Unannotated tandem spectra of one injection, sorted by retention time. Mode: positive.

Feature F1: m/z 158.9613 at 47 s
(97.9651, 100) (106.9868, 79) (128.9479, 70) (114.9369, 68) (139.1074, 68) (146.9574, 67) (116.9727, 64) (114.9689, 59) (141.9561, 54) (107.9493, 49)

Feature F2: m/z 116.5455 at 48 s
(98.9870, 100) (99.0780, 71) (85.0785, 70)

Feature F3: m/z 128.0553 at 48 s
(105.0377, 100) (117.0501, 75) (123.0484, 63) (114.0414, 59) (109.0674, 51) (87.9146, 50) (108.9948, 11)

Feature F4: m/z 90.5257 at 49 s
(88.0221, 100) (90.5265, 53) (79.0164, 43)

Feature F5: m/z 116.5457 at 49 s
(101.9600, 100) (99.9526, 88) (79.9469, 81)

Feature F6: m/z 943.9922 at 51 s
(943.9973, 100) (550.0228, 31) (834.3837, 25) (776.9277, 24) (824.1536, 21) (522.8273, 20) (636.8596, 17) (776.7559, 17) (670.8749, 17) (900.8746, 15)

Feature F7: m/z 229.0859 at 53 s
(229.0892, 100) (151.0381, 39) (218.9550, 32) (180.0231, 22) (187.9623, 21) (116.1057, 20) (193.9278, 20) (131.0833, 19) (201.0205, 19) (143.0648, 18)

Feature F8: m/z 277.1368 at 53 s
(237.0658, 100) (219.0516, 96) (277.1395, 63) (255.9826, 41) (207.0329, 34) (113.9607, 34) (171.0334, 32) (237.0156, 30) (115.0051, 30) (209.0673, 28)

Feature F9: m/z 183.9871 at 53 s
(141.9573, 100) (97.9719, 49) (159.9700, 36) (130.9696, 28) (162.0079, 28) (142.9555, 27) (143.9579, 27) (160.0428, 27) (126.0443, 25) (160.9679, 24)

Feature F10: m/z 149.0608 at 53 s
(114.0414, 100) (131.9999, 76) (105.0388, 54) (126.0479, 50) (87.0314, 47) (133.0183, 43) (149.0573, 38) (116.9706, 31)

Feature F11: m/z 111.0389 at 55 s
(99.0125, 100) (87.0003, 77) (90.9488, 69) (97.0072, 64)

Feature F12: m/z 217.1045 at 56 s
(217.1040, 100) (157.0862, 38) (81.0742, 23) (160.0677, 22) (86.0548, 18) (147.0800, 15) (174.9354, 14) (204.0616, 13) (113.1005, 13) (129.0698, 12)

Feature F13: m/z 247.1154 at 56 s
(247.1149, 100) (200.8652, 36) (153.8835, 32) (209.0730, 31) (222.9350, 27) (195.9426, 24)

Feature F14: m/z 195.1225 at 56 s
(135.0994, 100) (131.9472, 65) (168.0241, 58) (136.0502, 54) (105.0319, 50) (195.1218, 46) (169.0486, 45) (107.0668, 41) (98.9572, 34)

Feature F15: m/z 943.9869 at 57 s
(943.9897, 100) (645.4214, 31) (320.8318, 27) (476.6823, 26) (343.7271, 23) (790.9425, 21) (765.0978, 19) (790.0091, 16) (258.8176, 15) (782.7897, 13)

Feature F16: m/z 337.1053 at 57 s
(335.1654, 100) (164.8924, 48) (293.1103, 46) (239.1501, 45) (209.0932, 43) (235.0239, 42) (335.3314, 41) (244.7594, 40) (81.0670, 38) (209.0357, 38)

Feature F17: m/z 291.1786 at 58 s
(157.0838, 100) (179.0727, 12) (158.0895, 9) (238.1828, 7) (123.0409, 6) (132.9838, 6) (161.0577, 6) (231.0999, 6) (235.1155, 6) (190.0712, 6)

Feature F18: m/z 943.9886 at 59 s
(943.9949, 100) (508.5215, 50) (303.8360, 42) (461.5526, 42) (858.0236, 40) (335.1132, 36) (588.9084, 36) (756.8011, 36) (492.9168, 33) (673.8853, 32)

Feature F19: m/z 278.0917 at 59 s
(219.0536, 100) (149.0238, 43) (237.0654, 39) (219.1019, 34) (218.1113, 33) (209.0346, 33) (173.8932, 32) (192.0634, 29) (99.0443, 29) (190.0410, 29)

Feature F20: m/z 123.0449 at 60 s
(102.0282, 100) (91.0303, 94) (88.0208, 80) (79.0199, 51) (123.0417, 51) (106.1289, 39) (99.8850, 28)

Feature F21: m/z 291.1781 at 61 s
(157.0845, 100) (179.0691, 23) (158.0870, 10) (159.0834, 6) (160.0326, 6) (272.1950, 5) (161.0623, 5) (173.0815, 4) (180.0715, 4) (275.2571, 4)

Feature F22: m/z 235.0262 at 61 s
(219.0551, 100) (235.0245, 91) (187.0058, 86) (207.0308, 86) (148.9910, 59) (182.0532, 56) (160.1056, 51) (189.0175, 51) (208.0368, 50) (133.0113, 50)

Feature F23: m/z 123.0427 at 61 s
(100.0320, 100) (88.0217, 59) (91.0271, 55) (104.0117, 29) (102.0282, 28) (82.0185, 26) (97.0679, 25) (79.0164, 25) (100.0718, 7)

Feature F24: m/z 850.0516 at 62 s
(807.9990, 100) (850.0588, 60) (551.4365, 58) (439.9987, 52) (593.0792, 52) (675.9615, 46) (739.8398, 43) (686.9478, 42) (563.9535, 40) (655.9849, 40)

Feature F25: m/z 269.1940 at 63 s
(135.1022, 100) (173.0579, 48) (117.0898, 34) (135.0804, 33) (191.0564, 31) (207.1174, 27) (209.0185, 27) (153.0954, 24) (169.1211, 9)

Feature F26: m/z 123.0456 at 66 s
(79.0163, 100) (91.0269, 62) (97.0307, 38) (90.0278, 37) (100.0312, 37) (101.0287, 34) (102.0360, 33) (88.0237, 31) (111.0340, 29) (98.0497, 16)

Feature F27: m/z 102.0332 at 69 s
(88.0221, 100) (97.0258, 57) (79.0184, 54) (91.0285, 50)

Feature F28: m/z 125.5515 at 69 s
(84.0802, 100) (117.9551, 84) (88.9297, 45) (85.0070, 18)

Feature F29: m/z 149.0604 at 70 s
(105.0417, 100) (128.0578, 71) (88.0134, 65) (114.0480, 63) (115.0093, 57) (96.0287, 56) (105.0667, 56) (114.0418, 56) (89.9374, 54) (135.8255, 52)

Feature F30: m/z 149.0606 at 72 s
(117.0485, 100) (105.0393, 80) (114.0455, 49) (130.9922, 46) (149.0589, 44) (96.0306, 38) (131.0719, 24) (90.9488, 19) (126.1304, 11)

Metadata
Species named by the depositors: Homo sapiens
MS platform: maXis
Material: personal beauty product
Method: UPLC-Q-TOF maXis positive mode
Study: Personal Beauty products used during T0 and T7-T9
